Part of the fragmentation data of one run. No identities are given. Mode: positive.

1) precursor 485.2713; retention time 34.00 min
Intense (above 30% of base peak):
466.4877, 467.3781
Moderate (10-30%):
200.2079, 228.1110, 425.3546, 429.2040, 449.4403, 468.2926
Faint (below 10%):
373.2276, 427.3832

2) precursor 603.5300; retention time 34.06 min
Intense (above 30% of base peak):
265.2154, 585.4746, 586.3656
Moderate (10-30%):
247.2172, 321.2616, 341.3852, 529.5443, 545.4097, 547.4218, 559.4308

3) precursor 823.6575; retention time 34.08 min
Intense (above 30% of base peak):
423.3474
Moderate (10-30%):
764.7118, 805.6467
Faint (below 10%):
423.9986, 539.3694, 651.4889, 682.5474, 736.6132, 763.6685, 806.6796

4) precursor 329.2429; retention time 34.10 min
Intense (above 30% of base peak):
209.1965, 311.2730
Moderate (10-30%):
207.0957, 251.0913, 253.1087, 273.2436, 298.3334, 312.2689
Faint (below 10%):
269.2968, 301.3502

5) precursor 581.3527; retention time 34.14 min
Intense (above 30% of base peak):
525.2368, 563.5132
Moderate (10-30%):
521.4512, 523.4589, 562.8757, 564.4375
Faint (below 10%):
297.1182, 461.3249, 477.4121, 545.5192

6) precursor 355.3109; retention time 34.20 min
Intense (above 30% of base peak):
355.3112
Faint (below 10%):
103.0756, 233.1540, 285.0099, 299.1646

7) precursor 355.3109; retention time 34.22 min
Intense (above 30% of base peak):
299.1613, 337.3679
Moderate (10-30%):
233.1603, 253.1992, 267.0633, 271.2053, 295.3085, 309.3544, 327.3743, 338.3283

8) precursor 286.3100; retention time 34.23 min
Intense (above 30% of base peak):
268.2725, 269.2131
Faint (below 10%):
147.1432, 157.1523, 177.1711, 240.2204, 251.2515

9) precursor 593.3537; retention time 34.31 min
Intense (above 30% of base peak):
575.4910, 577.2114
Moderate (10-30%):
309.2655, 508.2742, 533.2366, 535.4463, 549.4883, 574.7685, 576.3910, 585.3143

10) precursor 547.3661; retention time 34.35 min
Intense (above 30% of base peak):
529.4501, 530.5196
Moderate (10-30%):
263.0449, 443.4555, 487.3964, 489.3608, 491.3954, 511.4276, 528.7621
Faint (below 10%):
471.3431

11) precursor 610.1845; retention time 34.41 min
Intense (above 30% of base peak):
149.0450, 221.0845, 239.0951, 285.0099, 299.0620, 355.0703
Moderate (10-30%):
167.0556, 281.0515, 400.9852, 418.9958

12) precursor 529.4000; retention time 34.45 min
Intense (above 30% of base peak):
473.3361, 511.3860
Moderate (10-30%):
438.2425, 512.3965
Faint (below 10%):
417.3490, 453.3222, 469.2251, 471.3759, 472.6506, 494.7247

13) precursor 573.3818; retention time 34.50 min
Intense (above 30% of base peak):
513.4703, 555.5502, 556.3870
Moderate (10-30%):
406.2241, 453.3652, 515.5040, 519.7716, 531.4857, 537.4638, 554.5178

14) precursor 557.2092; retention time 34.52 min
Intense (above 30% of base peak):
539.5916, 540.2776
Faint (below 10%):
183.0941, 207.1104, 299.3506, 339.9499, 446.3744, 472.2183, 497.3975, 538.4459

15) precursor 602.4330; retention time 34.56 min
Intense (above 30% of base peak):
299.2036, 515.4983, 584.5063, 585.5617
Moderate (10-30%):
270.2863, 526.4384, 542.3788, 557.4472, 567.3932, 583.7346

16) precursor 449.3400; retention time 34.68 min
Intense (above 30% of base peak):
431.3885
Moderate (10-30%):
389.3720, 391.4155, 393.2290, 413.4091, 432.3172, 433.2061
Faint (below 10%):
329.2114, 375.3271, 403.3463

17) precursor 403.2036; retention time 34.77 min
Intense (above 30% of base peak):
347.2000
Moderate (10-30%):
384.4134, 385.3407
Faint (below 10%):
283.2401, 286.3424, 291.1411, 329.1335, 348.2905, 366.4472, 367.3844

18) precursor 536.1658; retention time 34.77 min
Intense (above 30% of base peak):
149.0449, 281.0512, 299.0619, 415.0366
Moderate (10-30%):
167.0555, 344.9763, 359.0287
Faint (below 10%):
221.0841, 223.0635, 341.0178

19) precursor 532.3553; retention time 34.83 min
Intense (above 30% of base peak):
232.1478
Moderate (10-30%):
476.3889, 514.5297, 515.4286
Faint (below 10%):
233.1808, 234.2402, 391.4277, 447.3667, 473.0245, 489.4300

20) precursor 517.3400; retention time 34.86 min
Intense (above 30% of base peak):
404.2071, 405.2096, 461.2728
Moderate (10-30%):
348.1439, 349.1465, 460.2699
Faint (below 10%):
347.1412, 403.2031, 517.3350

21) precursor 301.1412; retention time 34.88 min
Intense (above 30% of base peak):
301.1413
Faint (below 10%):
133.1012, 140.1436, 161.1322, 240.2320, 282.2797, 282.3147, 283.2825

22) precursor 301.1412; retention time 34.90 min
Intense (above 30% of base peak):
283.3215
Moderate (10-30%):
121.1322, 140.1021, 143.1087, 185.1937, 227.2367, 241.1644, 245.1513, 255.2574, 284.2395

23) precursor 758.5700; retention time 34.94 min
Intense (above 30% of base peak):
184.0121, 281.1156, 503.1614
Moderate (10-30%):
270.3028, 429.2168, 740.6429
Faint (below 10%):
341.1055, 355.1853, 433.2295, 699.6238

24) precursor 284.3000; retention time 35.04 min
Intense (above 30% of base peak):
224.2169, 266.2423, 267.1695
Moderate (10-30%):
242.1785, 248.3123
Faint (below 10%):
222.9192, 225.1422, 226.0524, 241.1018, 249.1537

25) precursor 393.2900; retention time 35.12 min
Intense (above 30% of base peak):
148.9803, 149.9609, 151.0796, 280.1560, 281.1974, 335.3254, 375.2970
Moderate (10-30%):
113.1133, 114.1011, 279.2231

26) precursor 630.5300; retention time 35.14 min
Intense (above 30% of base peak):
518.4912
Moderate (10-30%):
476.4797, 519.4902
Faint (below 10%):
363.3857, 475.4777, 612.5156, 613.5353, 615.6479

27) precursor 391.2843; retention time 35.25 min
Intense (above 30% of base peak):
113.0862, 148.9868, 279.1506
Moderate (10-30%):
71.0531, 166.9669, 261.1314

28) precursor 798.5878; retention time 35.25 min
Intense (above 30% of base peak):
184.0733, 207.9977
Moderate (10-30%):
162.9561
Faint (below 10%):
104.8642, 212.0305, 270.3182, 346.2036, 591.5352, 653.2618, 739.3613

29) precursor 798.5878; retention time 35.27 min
Intense (above 30% of base peak):
739.6753, 798.5806
Moderate (10-30%):
711.6571, 713.5096, 780.6871
Faint (below 10%):
529.5186, 613.6766, 657.6539, 754.8954, 781.5184

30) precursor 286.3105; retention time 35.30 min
Intense (above 30% of base peak):
268.2938, 269.1662
Faint (below 10%):
109.1268, 127.0570, 177.0792, 224.8438, 226.1422, 244.1788, 251.2968

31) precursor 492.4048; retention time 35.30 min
Intense (above 30% of base peak):
120.0809, 126.0216, 141.0934, 205.0601, 222.0934, 283.2615, 284.2664, 285.2701, 286.3087, 387.7594

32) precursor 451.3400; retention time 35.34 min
Intense (above 30% of base peak):
433.3850, 451.3414
Moderate (10-30%):
391.0858, 392.3864, 415.4167, 434.2380
Faint (below 10%):
319.1838, 395.3048, 405.3141, 407.1249

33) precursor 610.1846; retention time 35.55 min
Intense (above 30% of base peak):
149.0450, 221.0844, 239.0949, 285.0098, 299.0620, 355.0702
Moderate (10-30%):
281.0513, 344.9769, 400.9854, 418.9957

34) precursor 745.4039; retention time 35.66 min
Intense (above 30% of base peak):
193.0973, 295.1777, 313.2042, 399.2527, 401.2850, 503.2755, 623.5221, 625.3705
Moderate (10-30%):
505.3907, 521.3206

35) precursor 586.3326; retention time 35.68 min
Intense (above 30% of base peak):
351.3008, 429.3064, 447.2750
Moderate (10-30%):
179.0329, 219.1089, 221.1419, 261.1924, 464.3285, 568.5269
Faint (below 10%):
325.3194

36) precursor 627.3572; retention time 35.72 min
Intense (above 30% of base peak):
569.3221, 609.5010, 610.4847
Moderate (10-30%):
432.2867, 468.5042, 515.4850, 553.4083, 567.4628, 591.3945, 596.3101

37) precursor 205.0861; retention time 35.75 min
Intense (above 30% of base peak):
135.1331, 149.1034, 163.1323, 187.1945, 188.1829
Moderate (10-30%):
109.0974, 137.1779, 145.1762, 161.1838, 177.2153

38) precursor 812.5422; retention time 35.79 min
Intense (above 30% of base peak):
207.9443, 605.6936, 627.6132, 714.7158, 725.5938
Moderate (10-30%):
184.1045, 753.6279
Faint (below 10%):
454.3180, 645.7913, 754.6536

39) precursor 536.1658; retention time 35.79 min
Intense (above 30% of base peak):
149.0451, 281.0516, 299.0622, 415.0370
Moderate (10-30%):
117.0701, 167.0556, 221.0844, 223.0638, 344.9767, 359.0289

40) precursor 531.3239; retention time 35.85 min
Intense (above 30% of base peak):
475.3392
Faint (below 10%):
419.2674, 476.3133, 513.5230

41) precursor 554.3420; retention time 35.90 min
Intense (above 30% of base peak):
207.1167, 519.2895
Moderate (10-30%):
221.0923, 441.2810, 536.3559, 537.4420
Faint (below 10%):
117.0535, 129.0499, 311.2366, 325.2310

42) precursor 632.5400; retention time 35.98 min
Intense (above 30% of base peak):
519.4922, 520.4677
Moderate (10-30%):
477.4731
Faint (below 10%):
476.4326, 478.4600, 518.5327, 521.3224, 560.6464, 614.4805, 617.6594

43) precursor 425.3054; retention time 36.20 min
Intense (above 30% of base peak):
369.2538, 407.3983
Moderate (10-30%):
341.2533
Faint (below 10%):
267.2236, 313.1775, 365.3228, 370.2725, 397.3236, 406.4244, 408.4182

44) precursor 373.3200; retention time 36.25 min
Intense (above 30% of base peak):
260.2025, 261.2199
Moderate (10-30%):
129.0175, 130.0280, 147.0360, 148.0211, 149.1358, 242.1790, 243.2181, 259.1947

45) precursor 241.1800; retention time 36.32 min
Intense (above 30% of base peak):
182.1382, 223.1621
Moderate (10-30%):
111.0895, 129.0043, 181.0880, 183.0782, 205.2121
Faint (below 10%):
171.1607, 197.1748, 224.1622

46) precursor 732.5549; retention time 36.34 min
Intense (above 30% of base peak):
184.0045
Moderate (10-30%):
714.5753, 715.5471
Faint (below 10%):
433.4018, 494.4040, 547.4271, 635.6631, 647.3429, 672.4399, 697.5551

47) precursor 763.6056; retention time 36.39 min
Intense (above 30% of base peak):
184.0735
Moderate (10-30%):
185.0771, 186.0779
Faint (below 10%):
120.9668, 168.0229, 429.1959, 455.2156, 578.5190, 609.6501, 669.5992

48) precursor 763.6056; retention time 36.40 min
Intense (above 30% of base peak):
393.2723, 578.5930
Faint (below 10%):
184.0487, 394.2281, 429.2255, 455.2856, 577.6552, 665.6071, 745.6754, 746.4645

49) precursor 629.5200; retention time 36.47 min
Intense (above 30% of base peak):
517.4677, 543.5229
Moderate (10-30%):
431.4155, 518.4777
Faint (below 10%):
341.3392, 475.4863, 476.4979, 487.5785, 599.6345, 611.5317

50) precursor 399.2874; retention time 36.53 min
Intense (above 30% of base peak):
279.2907, 299.1931
Moderate (10-30%):
199.0620, 255.1972, 381.3988
Faint (below 10%):
143.0245, 273.2603, 339.2397, 353.3956, 380.4515

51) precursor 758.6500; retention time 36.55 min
Intense (above 30% of base peak):
184.0498, 281.0495, 429.1230, 503.2041
Moderate (10-30%):
504.2592, 740.4869
Faint (below 10%):
282.1275, 341.0590, 355.1763, 741.6162

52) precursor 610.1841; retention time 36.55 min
Intense (above 30% of base peak):
285.0098, 355.0701
Moderate (10-30%):
149.0450, 221.0843, 239.0950, 281.0513, 299.0619, 400.9851, 415.0365
Faint (below 10%):
418.9954

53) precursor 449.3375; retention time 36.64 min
Intense (above 30% of base peak):
431.3970
Moderate (10-30%):
389.4057, 393.2802, 413.3693, 432.3290
Faint (below 10%):
255.1220, 379.4150, 392.3317, 403.4525, 433.2321

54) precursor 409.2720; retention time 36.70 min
Intense (above 30% of base peak):
320.3260, 391.3543
Moderate (10-30%):
349.2534, 351.2713, 353.2829, 373.4258
Faint (below 10%):
137.1783, 363.4379, 390.4510, 392.3024

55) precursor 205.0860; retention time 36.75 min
Intense (above 30% of base peak):
95.0855, 121.1008, 135.1174, 149.1326, 162.9274, 163.1123, 177.0901, 187.1111, 187.9244, 203.0853

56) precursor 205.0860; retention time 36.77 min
Intense (above 30% of base peak):
146.9585, 149.0711
Moderate (10-30%):
198.1266
Faint (below 10%):
143.9554, 176.2107

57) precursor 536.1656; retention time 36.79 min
Intense (above 30% of base peak):
149.0450, 281.0514, 299.0620, 415.0367
Moderate (10-30%):
167.0557, 344.9766, 359.0287
Faint (below 10%):
221.0845, 223.0636, 341.0180

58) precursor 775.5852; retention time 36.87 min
Intense (above 30% of base peak):
184.0734
Moderate (10-30%):
185.0770
Faint (below 10%):
125.0006, 132.1026, 164.9200, 180.1129, 308.1745, 371.0113, 453.4659, 581.5947

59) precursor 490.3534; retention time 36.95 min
Intense (above 30% of base peak):
473.3734
Moderate (10-30%):
329.1921, 455.4251, 472.6674
Faint (below 10%):
151.1840, 405.2712, 430.2745, 432.1540, 458.4342, 471.8323

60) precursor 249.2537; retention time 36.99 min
Intense (above 30% of base peak):
132.1539
Moderate (10-30%):
118.1022, 231.2547
Faint (below 10%):
133.1101, 189.1710, 193.0481, 232.1271

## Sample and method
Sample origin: Homo sapiens
Mass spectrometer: LTQ Orbitrap Velos
This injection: material: primary human airway epithelial cells; method: lipidomics, positive mode, LC-MS/MS, LTQ Orbitrap Velos; extract: MPLEx chloroform/methanol, lipid phase; treatment: icMERS-CoV infection; time: 36 h
Data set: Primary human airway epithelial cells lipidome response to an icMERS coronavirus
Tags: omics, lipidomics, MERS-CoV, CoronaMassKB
